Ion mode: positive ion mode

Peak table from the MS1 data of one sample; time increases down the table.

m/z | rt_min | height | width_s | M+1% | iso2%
829.415 | 13.12 | 3.6e1 | 5 | - | -
467.222 | 13.12 | 3.2e1 | 5 | - | -
749.420 | 13.12 | 2.8e1 | 5 | - | -
415.234 | 13.12 | 2.2e1 | 3 | - | -
487.336 | 13.12 | 2.1e1 | 3 | - | -
335.254 | 13.13 | 7.7e1 | 6 | - | -
927.437 | 13.13 | 4.6e1 | 3 | - | -
279.194 | 13.14 | 4.6e1 | 4 | - | -
141.983 | 13.15 | 2.5e1 | 5 | - | -
115.965 | 13.17 | 2.9e1 | 16 | - | -
182.965 | 13.17 | 2.9e1 | 7 | - | -
243.886 | 13.19 | 2.0e1 | 7 | - | -
141.958 | 13.20 | 2.4e1 | 21 | - | -
491.165 | 13.22 | 9.9e1 | 11 | - | -
869.490 | 13.22 | 7.7e1 | 7 | - | -
418.245 | 13.22 | 5.5e1 | 5 | - | -
489.165 | 13.22 | 3.4e1 | 8 | - | -
140.994 | 13.22 | 3.0e1 | 26 | - | -
870.482 | 13.23 | 4.6e1 | 6 | - | -
143.960 | 13.23 | 4.1e1 | 40 | - | -
245.224 | 13.23 | 2.4e1 | 6 | - | -
436.251 | 13.25 | 3.5e1 | 9 | - | -
140.998 | 13.25 | 2.6e1 | 3 | - | -
493.167 | 13.26 | 4.6e1 | 9 | - | -
141.983 | 13.26 | 3.2e1 | 4 | - | -
139.988 | 13.27 | 7.0e1 | 28 | - | -
158.960 | 13.28 | 3.0e1 | 5 | 10 | -
182.959 | 13.29 | 2.1e1 | 6 | - | -
113.012 | 13.30 | 2.5e1 | 7 | - | -
492.176 | 13.30 | 2.2e1 | 6 | - | -
186.981 | 13.31 | 2.5e1 | 8 | - | -
184.982 | 13.32 | 3.7e1 | 4 | - | -
263.238 | 13.34 | 4.3e1 | 5 | - | -
113.015 | 13.34 | 2.6e1 | 17 | - | -
243.882 | 13.35 | 3.0e1 | 11 | - | -
184.987 | 13.37 | 4.5e1 | 10 | - | -
261.219 | 13.38 | 5.5e1 | 3 | - | -
335.257 | 13.38 | 4.7e1 | 9 | - | -
113.965 | 13.38 | 2.4e1 | 4 | - | -
140.993 | 13.39 | 3.3e1 | 10 | - | -
182.959 | 13.42 | 2.8e1 | 6 | - | -
336.322 | 13.43 | 4.5e1 | 5 | - | -
435.254 | 13.45 | 2.8e1 | 5 | - | -
243.888 | 13.45 | 2.7e1 | 7 | - | -
542.174 | 13.46 | 2.3e1 | 3 | - | -
531.260 | 13.46 | 2.1e1 | 4 | - | -
524.365 | 13.48 | 2.8e1 | 3 | - | -
580.210 | 13.48 | 2.6e1 | 5 | - | -
917.517 | 13.50 | 8.7e1 | 6 | - | -
113.013 | 13.50 | 2.7e1 | 11 | - | -
847.506 | 13.50 | 3.5e1 | 5 | - | -
492.271 | 13.50 | 2.4e1 | 9 | - | -
247.058 | 13.50 | 2.0e1 | 5 | - | -
536.180 | 13.51 | 5.3e1 | 7 | - | -
538.185 | 13.51 | 4.1e1 | 10 | - | -
705.348 | 13.51 | 3.1e1 | 3 | - | -
693.180 | 13.51 | 2.2e1 | 6 | - | -
527.228 | 13.51 | 2.1e1 | 2 | - | -
537.190 | 13.52 | 6.7e1 | 9 | - | -
509.283 | 13.52 | 6.2e1 | 8 | - | -
531.252 | 13.52 | 3.3e1 | 5 | - | -
781.819 | 13.52 | 2.6e1 | 7 | - | -
779.301 | 13.52 | 2.4e1 | 6 | 51 | -
1123.387 | 13.52 | 2.3e1 | 8 | - | -
1013.525 | 13.52 | 2.2e1 | 5 | - | -
290.610 | 13.53 | 9.2e1 | 4 | - | -
917.508 | 13.53 | 8.1e1 | 7 | 58 | -
291.604 | 13.53 | 7.1e1 | 9 | - | -
780.310 | 13.53 | 4.5e1 | 7 | 79 | -
539.683 | 13.53 | 3.4e1 | 8 | - | -
709.198 | 13.53 | 3.2e1 | 7 | - | -
580.204 | 13.53 | 3.1e1 | 7 | - | -
543.177 | 13.53 | 2.6e1 | 5 | - | -
271.595 | 13.53 | 2.2e1 | 3 | - | -
304.971 | 13.54 | 6.8e1 | 12 | - | -
528.328 | 13.54 | 5.3e1 | 5 | - | -
1018.432 | 13.54 | 4.3e1 | 6 | - | -
968.529 | 13.54 | 3.6e1 | 9 | - | -
749.440 | 13.54 | 3.5e1 | 3 | - | -
992.551 | 13.54 | 3.4e1 | 6 | - | -
709.187 | 13.54 | 3.1e1 | 6 | - | -
338.271 | 13.54 | 3.1e1 | 5 | - | -
1121.367 | 13.54 | 2.7e1 | 7 | 95 | -
1047.469 | 13.54 | 2.3e1 | 5 | - | -
1503.705 | 13.55 | 9.2e1 | 6 | 57 | -
1019.456 | 13.55 | 5.7e1 | 8 | - | -
633.402 | 13.55 | 2.9e1 | 4 | - | -
547.404 | 13.55 | 2.0e1 | 5 | - | -
713.198 | 13.56 | 5.7e1 | 6 | - | -
888.536 | 13.56 | 5.3e1 | 7 | - | -
473.261 | 13.56 | 5.1e1 | 6 | - | -
300.975 | 13.56 | 4.1e1 | 12 | - | -
542.185 | 13.56 | 4.1e1 | 6 | - | -
780.809 | 13.56 | 3.1e1 | 8 | - | -
1009.478 | 13.56 | 3.0e1 | 6 | - | -
579.181 | 13.56 | 3.0e1 | 7 | - | -
1018.453 | 13.56 | 2.9e1 | 7 | - | -
974.448 | 13.56 | 2.1e1 | 6 | - | -
540.190 | 13.56 | 9.5e1 | 11 | - | -
484.264 | 13.56 | 6.5e1 | 7 | - | -
895.493 | 13.56 | 5.9e1 | 6 | - | -
578.186 | 13.56 | 5.4e1 | 12 | - | -
336.322 | 13.56 | 4.3e1 | 5 | - | -
639.119 | 13.56 | 3.9e1 | 11 | 36 | -
705.338 | 13.56 | 3.5e1 | 3 | 69 | -
290.606 | 13.57 | 9.0e1 | 14 | 37 | -
529.383 | 13.57 | 8.7e1 | 6 | - | -
888.518 | 13.57 | 4.7e1 | 9 | 52 | -
1024.437 | 13.57 | 4.3e1 | 7 | - | -
543.187 | 13.57 | 2.9e1 | 5 | - | -
599.402 | 13.57 | 2.7e1 | 4 | - | -
540.182 | 13.58 | 9.8e1 | 6 | - | -
529.374 | 13.58 | 7.4e1 | 5 | - | -
491.269 | 13.58 | 6.6e1 | 14 | - | -
271.091 | 13.58 | 6.5e1 | 11 | 28 | -
530.393 | 13.58 | 3.8e1 | 5 | - | -
691.432 | 13.58 | 2.6e1 | 6 | - | -
527.229 | 13.58 | 2.5e1 | 4 | - | -
502.214 | 13.58 | 2.0e1 | 5 | - | -
509.277 | 13.59 | 3.4e1 | 6 | - | -
541.331 | 13.59 | 3.1e1 | 4 | - | -
1048.444 | 13.59 | 2.0e1 | 6 | - | -
338.279 | 13.60 | 3.2e1 | 7 | - | -
223.989 | 13.61 | 2.0e1 | 12 | - | -
182.965 | 13.62 | 2.3e1 | 6 | - | -
270.599 | 13.63 | 2.9e1 | 4 | - | -
705.365 | 13.63 | 2.8e1 | 4 | - | -
140.992 | 13.63 | 2.6e1 | 5 | - | -
184.988 | 13.64 | 4.5e1 | 6 | - | -
534.283 | 13.65 | 4.7e1 | 4 | - | -
243.885 | 13.67 | 2.5e1 | 8 | - | -
110.017 | 13.67 | 2.1e1 | 33 | - | -
304.976 | 13.67 | 3.5e1 | 3 | - | -
529.383 | 13.67 | 3.3e1 | 8 | - | -
417.234 | 13.68 | 9.9e1 | 7 | - | -
491.166 | 13.68 | 2.8e1 | 5 | - | -
704.472 | 13.70 | 2.5e1 | 3 | - | -
457.234 | 13.71 | 4.9e1 | 8 | - | -
141.983 | 13.72 | 3.6e1 | 5 | - | -
673.427 | 13.72 | 2.5e1 | 4 | - | -
607.253 | 13.73 | 5.7e1 | 3 | 50 | -
140.996 | 13.74 | 3.7e1 | 8 | - | -
115.964 | 13.74 | 3.0e1 | 13 | - | -
140.993 | 13.76 | 3.6e1 | 11 | - | -
145.954 | 13.76 | 2.0e1 | 4 | - | -
417.235 | 13.77 | 8.7e1 | 14 | - | -
563.391 | 13.77 | 3.7e1 | 4 | - | -
376.318 | 13.77 | 3.4e1 | 3 | - | -
335.264 | 13.77 | 2.6e1 | 3 | - | -
747.422 | 13.78 | 5.6e1 | 5 | 42 | -
545.383 | 13.78 | 5.5e1 | 5 | - | -
546.368 | 13.78 | 4.1e1 | 4 | - | -
748.443 | 13.78 | 2.8e1 | 6 | - | -
143.960 | 13.78 | 4.7e1 | 13 | - | -
491.171 | 13.79 | 3.4e1 | 11 | - | -
115.966 | 13.79 | 2.9e1 | 5 | - | -
263.235 | 13.80 | 3.9e1 | 6 | - | -
633.398 | 13.81 | 2.6e1 | 5 | - | -
599.406 | 13.81 | 2.6e1 | 9 | - | -
280.264 | 13.83 | 3.2e1 | 5 | - | -
243.887 | 13.83 | 3.8e1 | 5 | - | -
112.516 | 13.84 | 3.6e1 | 23 | - | -
545.374 | 13.85 | 3.8e1 | 3 | - | -
141.984 | 13.86 | 3.7e1 | 5 | - | -
263.239 | 13.89 | 2.5e1 | 4 | - | -
100.011 | 13.89 | 2.2e1 | 13 | - | -
223.989 | 13.89 | 2.6e1 | 12 | - | -
184.987 | 13.90 | 5.5e1 | 3 | - | -
143.958 | 13.90 | 5.3e1 | 11 | - | -
243.882 | 13.90 | 4.1e1 | 8 | - | -
417.242 | 13.91 | 5.8e1 | 6 | - | -
517.382 | 13.92 | 2.1e1 | 4 | - | -
139.988 | 13.93 | 9.1e1 | 55 | - | -
311.259 | 13.94 | 3.7e1 | 11 | - | -
508.331 | 13.96 | 2.3e1 | 4 | - | -
466.223 | 13.96 | 2.1e1 | 4 | - | -
113.014 | 13.97 | 3.9e1 | 29 | - | -
897.504 | 13.97 | 2.8e1 | 3 | - | -
435.252 | 13.97 | 2.0e1 | 11 | - | -
182.963 | 13.98 | 3.4e1 | 5 | - | -
633.409 | 13.99 | 7.2e1 | 4 | 45 | -
145.953 | 13.99 | 2.4e1 | 8 | - | -
600.413 | 13.99 | 8.6e1 | 3 | 33 | -
617.410 | 13.99 | 6.9e1 | 5 | - | -
550.378 | 13.99 | 3.6e1 | 4 | - | -
618.421 | 13.99 | 3.4e1 | 4 | 38 | -
599.407 | 14.00 | 9.2e1 | 4 | - | -
615.399 | 14.00 | 4.5e1 | 3 | - | -
184.985 | 14.03 | 7.1e1 | 12 | - | -
143.960 | 14.04 | 6.2e1 | 16 | - | -
141.982 | 14.04 | 4.3e1 | 7 | - | -
182.969 | 14.04 | 2.7e1 | 5 | - | -
115.963 | 14.04 | 2.5e1 | 17 | - | -
111.519 | 14.05 | 5.3e1 | 68 | - | -
140.996 | 14.05 | 4.4e1 | 24 | - | -
186.981 | 14.05 | 3.6e1 | 5 | - | -
115.964 | 14.05 | 3.1e1 | 14 | - | -
206.101 | 14.06 | 2.0e1 | 5 | - | -
245.224 | 14.07 | 1.0e2 | 4 | - | -
145.957 | 14.10 | 2.4e1 | 5 | - | -
243.213 | 14.14 | 5.5e1 | 3 | - | -
223.168 | 14.14 | 3.6e1 | 4 | - | -
635.367 | 14.14 | 3.5e1 | 2 | - | -
309.094 | 14.14 | 3.0e1 | 5 | - | -
225.042 | 14.14 | 2.9e1 | 4 | - | -
610.363 | 14.15 | 7.8e1 | 3 | - | -
332.144 | 14.15 | 5.6e1 | 4 | - | -
616.401 | 14.15 | 5.2e1 | 6 | - | -
435.072 | 14.15 | 4.3e1 | 4 | - | -
947.518 | 14.15 | 4.2e1 | 3 | - | -
639.385 | 14.15 | 3.4e1 | 5 | - | -
320.257 | 14.15 | 3.1e1 | 3 | - | -
491.171 | 14.15 | 2.5e1 | 3 | - | -
227.047 | 14.15 | 2.4e1 | 3 | - | -
935.551 | 14.15 | 2.1e1 | 3 | - | -
223.985 | 14.15 | 2.0e1 | 7 | - | -
949.500 | 14.16 | 3.5e1 | 3 | - | -
109.100 | 14.16 | 3.2e1 | 5 | - | -
347.218 | 14.16 | 3.2e1 | 3 | - | -
301.209 | 14.16 | 3.1e1 | 4 | - | -
182.963 | 14.16 | 3.0e1 | 9 | - | -
141.979 | 14.17 | 4.2e1 | 6 | - | -
113.014 | 14.17 | 3.2e1 | 30 | - | -
1045.611 | 14.19 | 6.9e1 | 4 | - | -
571.241 | 14.19 | 2.5e1 | 8 | - | -
749.412 | 14.21 | 7.2e1 | 8 | - | -
505.351 | 14.21 | 6.4e1 | 7 | - | -
383.192 | 14.21 | 4.5e1 | 3 | - | -
489.352 | 14.21 | 4.3e1 | 5 | - | -
1438.929 | 14.21 | 4.2e1 | 5 | - | -
750.427 | 14.21 | 4.1e1 | 5 | - | -
767.878 | 14.21 | 3.2e1 | 6 | 70 | -
718.396 | 14.21 | 2.8e1 | 4 | - | -
754.498 | 14.21 | 2.8e1 | 4 | - | -
806.384 | 14.21 | 8.6e1 | 7 | 65 | -
811.518 | 14.21 | 8.5e1 | 4 | - | -
513.387 | 14.21 | 7.3e1 | 4 | 41 | 30
744.513 | 14.21 | 6.8e1 | 3 | - | -
691.405 | 14.21 | 6.3e1 | 6 | 48 | -
1421.920 | 14.21 | 6.0e1 | 3 | 83 | -
505.342 | 14.21 | 5.7e1 | 7 | - | -
1478.839 | 14.21 | 5.4e1 | 2 | - | -
661.335 | 14.21 | 5.2e1 | 3 | - | -
701.364 | 14.21 | 4.8e1 | 6 | - | -
1098.627 | 14.21 | 3.9e1 | 2 | - | -
609.361 | 14.21 | 3.7e1 | 5 | - | -
702.403 | 14.21 | 3.3e1 | 3 | - | -
709.394 | 14.21 | 3.1e1 | 4 | - | -
179.140 | 14.21 | 3.0e1 | 6 | - | -
726.891 | 14.21 | 2.5e1 | 5 | - | -
716.458 | 14.21 | 2.5e1 | 4 | - | -
1123.115 | 14.21 | 2.3e1 | 5 | - | -
764.377 | 14.22 | 9.2e1 | 6 | 68 | -
649.396 | 14.22 | 7.2e1 | 7 | 53 | -
691.396 | 14.22 | 7.0e1 | 5 | - | -
812.532 | 14.22 | 6.2e1 | 3 | - | -
816.387 | 14.22 | 5.5e1 | 9 | - | -
798.528 | 14.22 | 5.3e1 | 6 | 48 | -
725.396 | 14.22 | 4.9e1 | 7 | - | -
1577.766 | 14.22 | 4.4e1 | 3 | - | -
1094.154 | 14.22 | 4.4e1 | 3 | - | -
717.418 | 14.22 | 4.2e1 | 2 | - | -
569.328 | 14.22 | 3.2e1 | 5 | - | -
759.537 | 14.22 | 2.7e1 | 6 | - | -
867.309 | 14.23 | 6.5e1 | 8 | 57 | 72
487.343 | 14.23 | 4.7e1 | 6 | - | -
425.280 | 14.23 | 4.6e1 | 4 | 33 | -
803.368 | 14.23 | 3.1e1 | 5 | - | -
1145.689 | 14.23 | 3.0e1 | 5 | - | -
488.341 | 14.23 | 2.5e1 | 4 | - | -
385.692 | 14.24 | 7.9e1 | 6 | - | -
833.286 | 14.24 | 3.8e1 | 8 | - | -
1098.144 | 14.24 | 2.8e1 | 5 | - | -
708.406 | 14.26 | 4.4e1 | 4 | 49 | -
831.299 | 14.26 | 4.0e1 | 6 | - | -
735.652 | 14.26 | 3.4e1 | 5 | - | -
665.394 | 14.26 | 3.1e1 | 4 | - | -
801.422 | 14.26 | 3.1e1 | 4 | - | -
435.267 | 14.26 | 2.5e1 | 5 | - | -
335.150 | 14.27 | 7.0e1 | 4 | - | -
383.186 | 14.27 | 4.4e1 | 5 | - | -
254.088 | 14.27 | 3.8e1 | 4 | - | -
186.978 | 14.27 | 2.3e1 | 5 | - | -
333.149 | 14.27 | 2.2e1 | 3 | - | -
749.428 | 14.27 | 6.6e1 | 5 | - | -
1450.390 | 14.27 | 6.4e1 | 4 | 97 | -
352.318 | 14.27 | 6.3e1 | 3 | - | -
386.186 | 14.27 | 5.9e1 | 8 | - | -
254.084 | 14.27 | 4.7e1 | 5 | - | -
1451.882 | 14.27 | 4.7e1 | 3 | - | -
1093.640 | 14.27 | 4.6e1 | 2 | - | -
253.178 | 14.27 | 4.2e1 | 7 | - | -
817.380 | 14.27 | 3.6e1 | 7 | 52 | -
1422.930 | 14.27 | 3.5e1 | 2 | 70 | -
337.146 | 14.27 | 3.5e1 | 3 | - | -
819.389 | 14.27 | 2.4e1 | 5 | - | -
851.313 | 14.27 | 2.2e1 | 5 | - | -
1439.932 | 14.27 | 2.0e1 | 4 | - | -
561.328 | 14.28 | 9.9e1 | 3 | 58 | -
513.392 | 14.28 | 8.1e1 | 3 | - | -
765.388 | 14.28 | 7.3e1 | 7 | - | -
269.173 | 14.28 | 5.8e1 | 4 | - | -
1478.855 | 14.28 | 5.1e1 | 3 | - | -
1479.835 | 14.28 | 4.8e1 | 3 | - | -
717.407 | 14.28 | 2.7e1 | 4 | - | -
808.393 | 14.28 | 2.5e1 | 7 | - | -
245.225 | 14.29 | 6.6e1 | 4 | - | -
377.260 | 14.29 | 3.6e1 | 3 | - | -
181.121 | 14.29 | 2.4e1 | 5 | - | -
383.247 | 14.30 | 9.1e1 | 3 | - | -
317.207 | 14.30 | 5.1e1 | 5 | - | -
167.107 | 14.30 | 4.4e1 | 4 | - | -
395.253 | 14.30 | 2.9e1 | 5 | - | -
573.388 | 14.31 | 9.0e1 | 5 | 52 | -
598.404 | 14.31 | 6.5e1 | 6 | - | -
597.389 | 14.31 | 5.6e1 | 6 | - | -
365.241 | 14.31 | 4.0e1 | 5 | - | -
649.410 | 14.31 | 3.6e1 | 3 | 67 | -
639.397 | 14.31 | 3.4e1 | 4 | - | -
654.410 | 14.31 | 3.3e1 | 4 | - | -
579.370 | 14.31 | 2.1e1 | 3 | - | -
186.982 | 14.34 | 3.1e1 | 4 | - | -
115.965 | 14.35 | 2.6e1 | 5 | - | -
145.956 | 14.37 | 2.6e1 | 9 | - | -
142.990 | 14.38 | 2.4e1 | 7 | - | -
443.330 | 14.38 | 2.3e1 | 8 | - | -
284.906 | 14.38 | 2.3e1 | 8 | - | -
184.983 | 14.38 | 6.8e1 | 3 | - | -
143.959 | 14.41 | 5.8e1 | 8 | - | -
243.884 | 14.41 | 5.2e1 | 15 | - | -
540.188 | 14.41 | 4.7e1 | 5 | - | -
115.963 | 14.43 | 2.2e1 | 10 | - | -
600.397 | 14.43 | 2.1e1 | 4 | - | -
467.270 | 14.44 | 4.1e1 | 3 | - | -
140.996 | 14.44 | 3.6e1 | 7 | - | -
531.401 | 14.44 | 2.6e1 | 3 | - | -
615.213 | 14.45 | 2.4e1 | 6 | - | -
223.985 | 14.45 | 2.3e1 | 5 | - | -
186.978 | 14.46 | 3.2e1 | 10 | - | -
578.193 | 14.47 | 3.4e1 | 5 | - | -
615.396 | 14.47 | 3.2e1 | 8 | - | -
115.967 | 14.47 | 2.3e1 | 3 | - | -
101.071 | 14.48 | 2.1e1 | 24 | - | -
613.212 | 14.49 | 4.6e1 | 11 | - | -
367.185 | 14.49 | 3.5e1 | 3 | - | -
182.960 | 14.49 | 2.7e1 | 6 | - | -
337.270 | 14.49 | 2.5e1 | 3 | - | -
270.597 | 14.49 | 5.5e1 | 7 | - | -
352.316 | 14.49 | 4.1e1 | 3 | - | -
579.273 | 14.51 | 2.6e1 | 6 | - | -
331.288 | 14.51 | 2.5e1 | 7 | - | -
245.882 | 14.51 | 2.2e1 | 13 | - | -
639.122 | 14.52 | 5.3e1 | 10 | - | -
484.270 | 14.52 | 3.5e1 | 13 | - | -
528.320 | 14.52 | 2.8e1 | 10 | - | -
680.481 | 14.53 | 4.9e1 | 4 | - | -
542.184 | 14.54 | 4.8e1 | 14 | - | -
493.211 | 14.54 | 3.1e1 | 10 | - | -
540.684 | 14.54 | 2.7e1 | 10 | - | -
1504.742 | 14.54 | 2.1e1 | 6 | - | -
502.219 | 14.54 | 7.7e1 | 7 | 42 | -
511.723 | 14.54 | 4.3e1 | 10 | 50 | -
578.186 | 14.54 | 3.9e1 | 11 | - | -
503.212 | 14.54 | 3.6e1 | 8 | 54 | -
304.977 | 14.54 | 2.3e1 | 7 | - | -
1010.520 | 14.54 | 2.2e1 | 4 | - | -
1121.373 | 14.54 | 2.1e1 | 11 | - | -
639.397 | 14.54 | 2.1e1 | 4 | - | -
732.429 | 14.55 | 5.7e1 | 5 | - | -
641.118 | 14.55 | 3.2e1 | 8 | - | -
948.528 | 14.55 | 2.8e1 | 10 | - | -
780.811 | 14.55 | 2.0e1 | 6 | - | -
638.437 | 14.56 | 4.6e1 | 3 | - | -
948.513 | 14.56 | 3.4e1 | 10 | - | -
511.222 | 14.57 | 8.4e1 | 11 | - | -
512.224 | 14.57 | 4.8e1 | 15 | 56 | -
539.684 | 14.57 | 2.6e1 | 2 | - | -
580.584 | 14.57 | 2.0e1 | 4 | - | -
639.110 | 14.58 | 5.0e1 | 5 | - | -
503.220 | 14.58 | 4.7e1 | 4 | - | -
537.187 | 14.58 | 4.2e1 | 15 | - | -
1009.496 | 14.58 | 3.5e1 | 13 | - | -
291.606 | 14.58 | 3.5e1 | 9 | - | -
536.180 | 14.58 | 3.2e1 | 15 | - | -
540.675 | 14.58 | 2.9e1 | 5 | - | -
1503.718 | 14.58 | 2.4e1 | 6 | - | -
506.466 | 14.58 | 2.4e1 | 5 | - | -
687.113 | 14.58 | 2.3e1 | 9 | - | -
1024.456 | 14.59 | 3.9e1 | 7 | - | -
618.593 | 14.59 | 2.5e1 | 5 | - | -
269.093 | 14.59 | 2.5e1 | 4 | - | -
272.092 | 14.59 | 2.4e1 | 15 | - | -
115.965 | 14.59 | 2.1e1 | 7 | - | -
732.436 | 14.60 | 7.3e1 | 2 | - | -
947.519 | 14.60 | 5.8e1 | 7 | - | -
527.234 | 14.60 | 3.9e1 | 20 | - | -
502.723 | 14.60 | 3.7e1 | 8 | - | -
1019.451 | 14.60 | 2.5e1 | 10 | - | -
1043.421 | 14.60 | 2.4e1 | 10 | - | -
312.260 | 14.60 | 9.4e1 | 16 | - | -
